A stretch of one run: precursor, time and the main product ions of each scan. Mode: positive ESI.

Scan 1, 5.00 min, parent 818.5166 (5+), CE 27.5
mz,intensity
3477.6899,19
1891.0997,15
988.7902,14
471.7436,13
310.2845,17
309.2791,100

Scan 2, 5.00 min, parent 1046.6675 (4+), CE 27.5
mz,intensity
710.1565,18
686.6002,22
574.7021,19
456.7767,15
361.2041,17
310.2824,28
309.2785,100
307.2688,16
291.1695,13

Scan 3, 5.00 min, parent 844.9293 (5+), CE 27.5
mz,intensity
3862.2905,10
3550.4180,13
3336.9570,9
1262.5878,8
981.8370,9
919.3802,8
855.1580,8
764.5815,8
587.5667,7
316.6787,6
310.2837,23
309.2792,100
307.2600,8

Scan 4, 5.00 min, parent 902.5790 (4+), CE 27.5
mz,intensity
2476.6099,14
2129.1167,14
1459.3550,16
815.3743,14
609.1009,12
310.2827,19
309.2795,100
307.2662,9

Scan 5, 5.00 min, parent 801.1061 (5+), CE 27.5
mz,intensity
3742.4380,22
1904.4486,17
1845.8253,21
1312.4884,19
1282.8865,18
587.1548,18
523.1508,17
457.1497,14
380.4848,17
310.2830,19
309.2799,100
283.2628,16

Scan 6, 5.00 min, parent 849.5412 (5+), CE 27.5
mz,intensity
3978.1663,16
3013.3611,15
3008.3433,13
1765.6486,11
1686.3812,15
1244.2023,11
975.6046,12
959.9765,11
780.3402,11
480.9741,12
436.3318,9
372.0792,10
310.2850,20
309.2791,100

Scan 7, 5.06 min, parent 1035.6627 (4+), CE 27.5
mz,intensity
3853.4717,17
2856.4329,18
1100.5266,14
564.3246,12
562.0291,12
404.7277,10
350.4859,10
349.4560,11
325.1362,10
310.2839,28
309.2792,100
283.1752,11

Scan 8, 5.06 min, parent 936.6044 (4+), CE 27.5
mz,intensity
2699.4033,12
1952.3116,14
1481.6113,10
660.0246,8
632.1921,8
547.5577,8
531.9080,11
433.9461,8
327.2020,9
310.2834,28
309.2795,100
307.2644,19
304.1750,8
283.2630,8

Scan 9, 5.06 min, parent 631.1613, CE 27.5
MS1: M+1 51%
mz,intensity
631.1633,96
604.8542,31
603.2590,36
603.1674,99
582.7881,36
547.1370,40
481.2417,35
164.9209,100
91.9509,68
86.9889,28

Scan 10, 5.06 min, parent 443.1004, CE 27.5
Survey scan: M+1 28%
mz,intensity
443.1035,100
286.3159,5
272.1072,4
262.2308,5
130.0352,4
91.9510,23
75.0215,4
64.9436,4

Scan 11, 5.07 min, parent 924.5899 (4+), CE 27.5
mz,intensity
3389.5007,19
3204.5024,21
2461.9026,21
1731.1575,20
825.9582,15
825.7894,18
509.0185,22
415.2588,15
310.2838,19
309.2799,100
283.0048,11

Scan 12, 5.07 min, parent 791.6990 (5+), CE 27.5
mz,intensity
2706.5771,30
1836.9725,27
1395.3389,29
1355.9038,25
1334.1941,23
867.2165,22
437.5074,18
309.2806,100
273.7924,19

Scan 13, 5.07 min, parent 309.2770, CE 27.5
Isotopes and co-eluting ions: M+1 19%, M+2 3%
mz,intensity
309.2816,59
178.1201,21
91.9530,100
83.9123,21

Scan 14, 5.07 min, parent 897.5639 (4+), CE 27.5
mz,intensity
1633.3311,15
310.2842,19
309.2793,100
283.2651,14
248.9643,8

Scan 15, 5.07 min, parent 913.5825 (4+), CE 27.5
mz,intensity
2634.0125,21
1825.4800,19
1009.3898,19
921.4987,18
509.0708,17
310.2828,14
309.2797,100
293.8849,13
288.5855,13

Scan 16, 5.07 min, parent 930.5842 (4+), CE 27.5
mz,intensity
2150.5142,16
1852.6277,16
1618.8271,15
1350.1030,18
1328.0558,16
1029.8649,17
789.3103,15
511.5406,14
390.3600,12
310.2834,24
309.2798,100
301.4668,13
283.2650,15

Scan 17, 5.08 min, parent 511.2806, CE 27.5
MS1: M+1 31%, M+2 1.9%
mz,intensity
346.7077,5
302.2205,6
142.9390,100
104.1068,6
99.0660,4
91.9528,11
60.9601,5
53.0447,4

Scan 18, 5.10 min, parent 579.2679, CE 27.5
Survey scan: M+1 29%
mz,intensity
417.3572,7
379.1109,7
184.0737,38
164.9212,100
142.9391,26
104.1074,23
91.9514,22
64.0514,5

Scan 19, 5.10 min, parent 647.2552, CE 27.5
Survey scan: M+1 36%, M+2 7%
mz,intensity
431.8206,2
391.0947,2
326.2761,3
277.2193,2
232.9085,36
185.0775,2
185.0602,2
184.0743,10
164.9210,100
142.9386,25
91.9556,4
91.9491,10
83.0709,2

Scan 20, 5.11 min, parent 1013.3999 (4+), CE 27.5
mz,intensity
2077.8455,16
1549.0548,15
778.7463,14
659.2473,14
527.3147,11
380.1359,13
337.6698,12
310.2817,19
309.3050,9
309.2792,100
307.2639,18
299.0663,9

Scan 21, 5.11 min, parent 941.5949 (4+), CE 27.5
mz,intensity
1749.7834,11
898.2427,11
696.9195,10
590.8644,10
457.0536,10
310.2825,10
309.2797,100
283.9415,9
283.2636,13

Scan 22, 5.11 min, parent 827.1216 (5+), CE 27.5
mz,intensity
1916.6860,12
1711.8192,11
1610.6509,10
808.6317,11
548.9099,9
353.0662,8
310.2831,23
309.2791,100
308.2390,7
283.2634,11

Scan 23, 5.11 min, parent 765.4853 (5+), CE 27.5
mz,intensity
2464.3982,67
1596.4283,71
909.4901,55
788.6145,54
552.4679,55
309.2785,100
294.5067,44
266.3705,40
263.2157,44

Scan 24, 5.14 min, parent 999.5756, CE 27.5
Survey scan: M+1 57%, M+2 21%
mz,intensity
357.7376,13
310.2852,14
309.2798,33
285.9814,13
262.8892,100
164.9216,58
151.1012,11
142.9393,15
133.0867,26
91.9550,16
91.9500,27
89.0602,34

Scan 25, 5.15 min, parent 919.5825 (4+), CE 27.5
mz,intensity
2424.9548,13
1963.0571,14
1800.4838,13
696.7557,11
416.1073,9
310.2826,11
309.2796,100
283.2634,20
271.9290,9

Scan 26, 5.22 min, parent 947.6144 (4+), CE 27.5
mz,intensity
2280.5249,8
1589.2651,9
1586.4558,10
674.7190,7
459.2838,8
457.9936,6
440.4831,7
433.6375,5
331.1754,5
327.1964,5
310.2835,21
309.2797,100
307.2622,12
283.1734,6

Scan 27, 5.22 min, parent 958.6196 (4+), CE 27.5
mz,intensity
2469.3899,8
2132.1858,8
1587.5160,11
783.6250,7
722.1789,7
509.0534,9
327.2037,6
310.2825,21
309.2794,100
307.2626,14
283.1750,7
265.0837,6

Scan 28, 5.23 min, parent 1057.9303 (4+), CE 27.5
mz,intensity
2399.3369,22
1370.9348,18
1101.7761,17
879.9563,17
852.9283,16
680.5287,17
498.9936,15
387.5378,12
309.2793,100

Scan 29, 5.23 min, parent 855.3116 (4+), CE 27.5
mz,intensity
3150.8108,11
2672.2021,10
1440.6246,10
1153.7734,9
645.2198,7
588.5952,8
520.2766,7
498.7690,7
382.0649,7
347.0517,6
310.2827,16
309.2792,100
307.2653,10
306.1980,6

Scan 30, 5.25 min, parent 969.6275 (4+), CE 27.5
mz,intensity
2577.7886,7
2016.0927,6
1519.0283,6
1507.6965,6
1484.0283,6
1394.4163,6
1313.0996,7
1238.6942,6
611.4883,5
479.6129,4
463.2603,5
311.2856,6
310.2841,17
309.2792,100

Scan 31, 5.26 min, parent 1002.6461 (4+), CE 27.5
mz,intensity
1525.0652,7
1041.2275,6
683.3770,8
509.0325,8
508.5657,6
506.0563,6
462.6413,5
440.7242,6
371.2337,6
367.4951,5
328.2106,7
310.2824,21
309.2800,100

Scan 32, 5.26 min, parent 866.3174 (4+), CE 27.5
mz,intensity
3297.6177,9
2061.2854,10
2044.1417,7
1641.7369,7
1274.8099,9
1248.0973,10
1205.1508,8
310.2843,17
309.2792,100
308.2697,6
307.2657,7
283.2645,6
271.4999,5
267.6071,5

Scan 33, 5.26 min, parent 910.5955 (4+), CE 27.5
mz,intensity
2537.2996,11
1640.5474,9
718.8155,9
509.1138,9
429.4315,9
310.2829,23
309.2801,100
307.2618,7

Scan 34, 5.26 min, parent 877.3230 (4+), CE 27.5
mz,intensity
3303.8010,10
2389.8713,9
1364.7469,8
1184.4619,8
447.1208,7
310.2827,14
309.2791,100
307.2634,6
240.4329,5

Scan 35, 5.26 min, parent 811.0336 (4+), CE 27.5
mz,intensity
1881.2466,13
1271.3936,12
636.6627,9
608.7299,9
327.2945,8
310.2822,14
309.2792,100
307.2645,26
289.0812,9
260.4847,8
231.5721,8

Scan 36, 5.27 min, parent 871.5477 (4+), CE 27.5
mz,intensity
3286.7156,8
1596.3398,8
1171.9918,7
399.0431,5
325.1474,5
310.2837,25
309.2792,100
283.2644,11

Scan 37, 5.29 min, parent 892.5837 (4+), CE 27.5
mz,intensity
2103.4172,13
1411.1395,10
966.6928,11
614.0267,11
587.2179,11
544.0887,11
432.4265,9
327.2035,8
310.2823,22
309.2792,100
307.2643,11
244.4355,9

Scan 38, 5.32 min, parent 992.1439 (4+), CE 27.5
mz,intensity
2870.3577,9
1594.7776,7
1030.9609,7
772.5474,6
686.2886,7
628.7924,5
617.3644,5
509.0934,7
415.2611,6
339.0478,5
310.2819,24
309.2794,100

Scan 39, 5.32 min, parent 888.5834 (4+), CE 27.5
mz,intensity
2002.0066,7
1294.1902,6
803.1177,6
705.7069,6
671.1475,6
380.3306,4
365.4466,5
310.2827,18
309.2796,100
283.2626,4

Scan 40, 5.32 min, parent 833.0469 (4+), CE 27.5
mz,intensity
1669.1993,6
1620.4833,7
1589.9785,7
1551.0894,7
942.4194,6
596.2164,4
554.3859,5
395.2288,4
310.2814,20
309.2791,100
307.2638,10
228.0603,4

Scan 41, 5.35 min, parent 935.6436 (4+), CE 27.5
mz,intensity
2586.8921,17
732.4238,26
638.3129,30
620.2927,17
582.2426,35
563.2287,23
528.3068,50
527.3023,36
509.0449,16
472.2436,32
471.2400,42
416.1794,22
415.1768,39
309.2796,100

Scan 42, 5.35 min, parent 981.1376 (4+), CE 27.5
mz,intensity
3327.6321,6
2812.4600,6
2756.5557,5
2031.1991,6
874.1847,5
652.2758,5
485.0257,6
463.8120,4
381.4802,4
327.2035,5
310.2837,22
309.2798,100
283.1755,8

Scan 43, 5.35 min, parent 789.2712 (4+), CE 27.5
mz,intensity
1361.0211,12
1328.5652,11
1114.2952,10
882.9285,10
748.6213,10
608.3964,10
567.6240,9
545.5096,8
347.6766,8
310.2834,23
309.2797,100

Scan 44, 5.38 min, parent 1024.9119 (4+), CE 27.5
mz,intensity
3727.7192,10
2912.3503,10
570.3542,7
562.8671,6
544.2177,6
352.4243,7
327.2025,8
319.1984,6
310.2827,18
309.2795,100
294.8531,7
284.6617,5
283.1768,5

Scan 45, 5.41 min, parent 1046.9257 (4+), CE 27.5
mz,intensity
1589.5969,9
1013.9240,9
636.3151,7
615.0569,8
504.7026,8
430.1567,8
421.4170,7
310.2828,19
309.2791,100

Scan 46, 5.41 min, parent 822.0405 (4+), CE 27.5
mz,intensity
2539.6716,10
509.0614,8
492.1068,9
481.6504,7
444.9792,7
375.7090,6
327.1995,10
310.2830,15
309.2796,100
307.2658,12
283.2634,7

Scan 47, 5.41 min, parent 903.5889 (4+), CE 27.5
mz,intensity
1361.2808,9
912.1462,8
445.4555,6
355.4442,7
354.7390,7
350.1064,7
310.2840,24
309.2795,100
307.2616,6
283.2637,9

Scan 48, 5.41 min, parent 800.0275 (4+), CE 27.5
mz,intensity
2612.9250,10
481.8079,9
310.2834,21
309.2790,100
307.2656,15
298.9531,8
258.3279,7

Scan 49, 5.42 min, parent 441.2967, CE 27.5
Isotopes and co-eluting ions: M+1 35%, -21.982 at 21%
mz,intensity
441.2934,100
419.8668,16
394.4248,16
285.9540,14
91.9524,39
84.9262,13
70.0814,12
69.9747,13

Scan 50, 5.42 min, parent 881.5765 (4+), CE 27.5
mz,intensity
3282.3372,14
2621.5618,12
2075.8154,13
707.1505,10
520.4755,10
342.8413,9
316.2151,9
310.2836,20
309.2792,100

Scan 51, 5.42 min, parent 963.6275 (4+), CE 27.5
mz,intensity
3762.9578,19
1617.8561,19
1534.4353,16
1041.9238,14
415.2563,18
401.0904,13
310.2830,29
309.2792,100
301.4743,11
298.1844,11
289.8370,11
283.2647,41
281.2502,13

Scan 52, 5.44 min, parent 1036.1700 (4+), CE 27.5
mz,intensity
2863.9890,11
2290.9788,12
1893.1091,12
1181.1713,9
665.8788,10
574.6894,9
310.2817,22
309.2798,100
308.8372,7

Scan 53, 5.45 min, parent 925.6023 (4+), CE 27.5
mz,intensity
1634.3129,7
1593.8339,8
1507.8478,7
1341.4327,7
1293.2684,7
508.8452,8
446.7850,5
442.4262,6
420.4163,5
416.2648,6
327.2027,8
310.2840,19
309.2793,100
307.2645,7

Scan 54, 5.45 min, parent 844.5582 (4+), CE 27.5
mz,intensity
785.4732,7
661.4859,12
509.1266,5
459.2837,5
390.4228,5
310.2826,22
309.2793,100
307.2644,6
284.5690,3
283.2633,7
256.6182,4
243.1226,4

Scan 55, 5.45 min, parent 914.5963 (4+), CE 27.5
mz,intensity
3634.8889,9
1777.1736,8
668.7593,6
601.1749,5
310.2829,22
309.2796,100
307.2655,12
283.2610,5
283.1765,4

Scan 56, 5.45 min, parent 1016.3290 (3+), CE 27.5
mz,intensity
337.8847,17
309.2794,100
308.8593,19
307.2639,19
256.4884,16
220.5105,18
214.4616,14

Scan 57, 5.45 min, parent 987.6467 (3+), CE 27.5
mz,intensity
1620.6184,16
1138.2516,15
1060.2224,15
756.2297,12
605.3477,14
601.3689,11
390.8212,10
339.3455,10
323.2596,13
310.2831,33
309.2792,100
307.2650,14

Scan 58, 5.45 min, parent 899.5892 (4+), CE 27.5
mz,intensity
1360.0240,7
1237.3000,7
1194.9689,7
984.5046,7
657.3600,6
390.7292,6
382.2795,5
331.1778,6
327.2030,8
310.2820,24
309.2795,100
307.2636,8
283.9655,5
272.2101,5

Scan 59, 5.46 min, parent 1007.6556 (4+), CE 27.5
mz,intensity
3638.4414,29
1186.2422,24
666.0268,22
575.8849,19
348.6692,18
310.2854,27
309.2801,100
293.4980,15
283.2649,50
281.2501,17

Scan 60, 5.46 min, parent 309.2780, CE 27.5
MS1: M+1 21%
mz,intensity
309.2808,62
91.9524,100
90.9002,21
63.8052,17
63.3091,20
61.5289,17
54.5042,22
52.2360,19
51.5304,20

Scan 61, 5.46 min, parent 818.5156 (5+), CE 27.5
mz,intensity
3243.3362,12
2105.6348,11
1243.2736,12
572.3589,9
421.7989,8
416.5077,8
367.2884,8
310.2831,28
309.2798,100
308.8683,7
307.2631,11
281.9153,7

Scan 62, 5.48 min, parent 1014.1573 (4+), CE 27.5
mz,intensity
3729.0286,8
858.6285,7
695.7208,6
675.2585,5
603.5862,5
517.9999,5
515.2827,5
488.7180,5
463.0941,5
327.2033,7
310.2836,19
309.2794,100
287.2886,4

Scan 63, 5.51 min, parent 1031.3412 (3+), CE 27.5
mz,intensity
871.4246,13
711.7798,12
578.0888,12
554.4355,13
524.7678,13
310.2852,22
309.2797,100
307.2636,27
274.7929,10

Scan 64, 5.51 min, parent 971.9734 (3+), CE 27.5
mz,intensity
1748.4501,17
1433.1266,17
844.3497,15
602.0439,13
483.6335,11
378.7497,12
357.2956,11
327.6538,10
310.2829,13
309.2796,100
307.2630,15
264.8949,12
246.7559,10
225.1890,10

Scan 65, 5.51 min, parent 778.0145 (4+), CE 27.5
mz,intensity
1234.4017,11
1098.5193,11
508.9868,18
507.2834,13
475.9780,9
438.9806,7
434.3435,9
406.1581,8
404.2253,8
397.7591,8
375.0330,8
309.2795,100
307.2633,18

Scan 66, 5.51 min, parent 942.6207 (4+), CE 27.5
mz,intensity
1725.2030,16
907.4467,14
906.0532,16
861.5212,13
861.3612,13
686.2892,13
590.3281,14
397.9085,11
310.2858,14
309.2797,100
307.2654,19
291.6013,11
283.2646,12

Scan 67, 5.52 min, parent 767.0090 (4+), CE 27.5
mz,intensity
873.5500,12
415.1172,9
414.4209,10
406.5200,12
310.2825,17
309.2791,100
307.2647,13
283.1773,9
251.7214,8
215.6825,8

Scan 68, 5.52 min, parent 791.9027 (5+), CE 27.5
mz,intensity
3535.1743,25
1594.8424,30
1582.3240,24
859.3423,21
359.7797,15
330.1898,18
310.2818,24
309.2788,100
287.0288,15
283.4803,15

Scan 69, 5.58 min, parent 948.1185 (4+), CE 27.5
mz,intensity
1472.4733,5
570.8586,6
439.6261,4
371.2273,5
327.2018,5
310.2822,21
309.2795,100
283.1769,4
272.7861,4
260.5872,4

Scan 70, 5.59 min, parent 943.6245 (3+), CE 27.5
mz,intensity
2687.0625,7
1910.2045,7
1719.2384,7
1544.4810,10
717.4807,6
690.0534,6
607.4063,7
508.9851,9
310.2821,16
309.2793,100
307.2655,8
279.0983,4
259.0998,4
234.0517,5

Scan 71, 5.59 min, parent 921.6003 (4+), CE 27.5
mz,intensity
2529.2466,12
2480.7031,13
1437.3551,12
889.5517,12
855.4770,12
682.6224,11
634.5223,12
594.4885,11
509.0548,12
457.6217,8
310.2817,17
309.2796,100
283.1773,8

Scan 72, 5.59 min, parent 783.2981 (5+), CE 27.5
mz,intensity
2085.8765,28
1762.2700,25
1402.3855,24
654.0603,24
576.0416,20
381.0641,17
310.2820,19
309.2791,100
283.2641,49

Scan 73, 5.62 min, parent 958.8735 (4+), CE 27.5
mz,intensity
874.3050,4
832.2556,4
659.4096,4
489.7442,3
463.8628,3
463.2567,3
415.2543,4
380.3161,3
371.2271,5
332.6501,3
327.2011,7
310.2820,20
309.2796,100
307.2628,4

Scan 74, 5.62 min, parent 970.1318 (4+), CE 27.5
mz,intensity
2556.0117,5
1467.4314,5
625.6996,5
459.2812,4
455.7736,4
327.2032,6
311.2827,4
310.2835,29
309.2794,100
299.7254,3
283.1742,5

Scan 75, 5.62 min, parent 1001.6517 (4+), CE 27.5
mz,intensity
3079.1726,11
2743.5344,13
2340.8110,11
1834.0892,10
1543.6779,11
429.8684,7
331.1405,7
310.2835,15
309.2798,100
307.2634,25
283.1748,9

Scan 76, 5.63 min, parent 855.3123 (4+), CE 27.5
mz,intensity
2448.4229,7
1451.2430,6
651.3864,12
509.0263,9
371.4219,4
310.2831,17
309.2796,100
239.1507,4

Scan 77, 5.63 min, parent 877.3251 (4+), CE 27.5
mz,intensity
2920.9158,10
606.0853,8
594.2521,8
530.8726,7
310.2832,22
309.2792,100

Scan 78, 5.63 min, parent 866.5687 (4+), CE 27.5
mz,intensity
3443.3560,8
3103.7920,8
3038.4409,7
938.1928,8
311.2921,5
310.2837,22
309.2795,100

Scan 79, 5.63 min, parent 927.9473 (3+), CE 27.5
mz,intensity
1322.3578,13
545.9092,9
451.9822,8
316.5468,8
310.2836,14
309.2801,100
307.2628,21
214.7508,7
196.7182,7

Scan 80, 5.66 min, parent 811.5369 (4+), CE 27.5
mz,intensity
493.9393,4
477.6165,3
351.6719,3
310.2839,18
309.3149,7
309.2797,100
307.2635,3
263.5484,3
239.1494,3

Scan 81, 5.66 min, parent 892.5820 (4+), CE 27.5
mz,intensity
821.2994,7
353.3925,6
314.2139,6
312.7710,6
310.2830,17
309.2797,100
280.7867,5
261.2580,5
260.7127,6
247.4797,5
244.0452,5

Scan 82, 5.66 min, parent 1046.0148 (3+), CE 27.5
mz,intensity
1346.7046,21
580.4705,16
530.3230,14
510.1463,19
309.2792,100
307.2631,23
272.6823,12

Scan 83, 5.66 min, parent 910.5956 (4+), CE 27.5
mz,intensity
2555.6016,11
2333.2886,13
2189.4419,11
2181.3025,11
1120.4725,10
936.0532,9
798.5015,10
742.6442,10
707.7548,10
585.1422,9
509.2798,11
310.2822,14
309.2793,100
253.0609,7

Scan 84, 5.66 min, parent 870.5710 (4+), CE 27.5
mz,intensity
3095.4749,11
555.6693,9
386.6207,7
376.4811,8
310.2828,18
309.2793,100
300.4143,8
283.1769,8
261.7919,6

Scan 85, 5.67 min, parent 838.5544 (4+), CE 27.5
mz,intensity
2382.3530,20
2177.8767,19
1381.7329,18
917.1943,16
779.4858,49
655.4962,32
602.6404,14
541.7091,14
310.2801,14
309.2800,100
283.2644,27
257.6387,10
253.6851,11

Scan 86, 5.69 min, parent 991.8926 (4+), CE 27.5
mz,intensity
3115.3652,11
2074.9736,10
1995.2985,9
1717.6548,9
1599.8538,9
1298.6940,10
384.3865,7
383.8191,8
326.9915,7
310.2843,29
309.2795,100
305.5270,6

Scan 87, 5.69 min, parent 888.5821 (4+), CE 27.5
mz,intensity
2698.4485,8
929.2198,7
490.4826,7
327.2036,8
310.2840,24
309.3099,8
309.2793,100
283.1766,6

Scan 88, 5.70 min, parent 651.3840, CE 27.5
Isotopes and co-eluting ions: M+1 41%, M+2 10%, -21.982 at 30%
mz,intensity
651.3869,85
637.8652,4
462.8984,5
443.7502,4
223.0190,6
185.0771,27
184.0740,100
181.0977,5
159.9386,4
104.9933,4
93.1237,4
91.9531,12
71.0785,4
50.9904,3

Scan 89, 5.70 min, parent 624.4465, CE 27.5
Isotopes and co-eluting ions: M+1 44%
mz,intensity
518.0317,38
165.0912,56
158.8671,32
91.9496,100

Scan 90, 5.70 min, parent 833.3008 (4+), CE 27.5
mz,intensity
2422.1145,6
894.4576,5
509.0251,6
433.3304,4
412.9512,4
375.1972,5
365.4448,4
310.2833,19
309.2794,100

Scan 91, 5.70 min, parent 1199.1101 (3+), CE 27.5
mz,intensity
1816.0732,29
1033.9265,24
310.2831,19
309.2798,100

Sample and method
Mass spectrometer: Thermo Q Exactive Orbitrap
Run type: pooled QC
Run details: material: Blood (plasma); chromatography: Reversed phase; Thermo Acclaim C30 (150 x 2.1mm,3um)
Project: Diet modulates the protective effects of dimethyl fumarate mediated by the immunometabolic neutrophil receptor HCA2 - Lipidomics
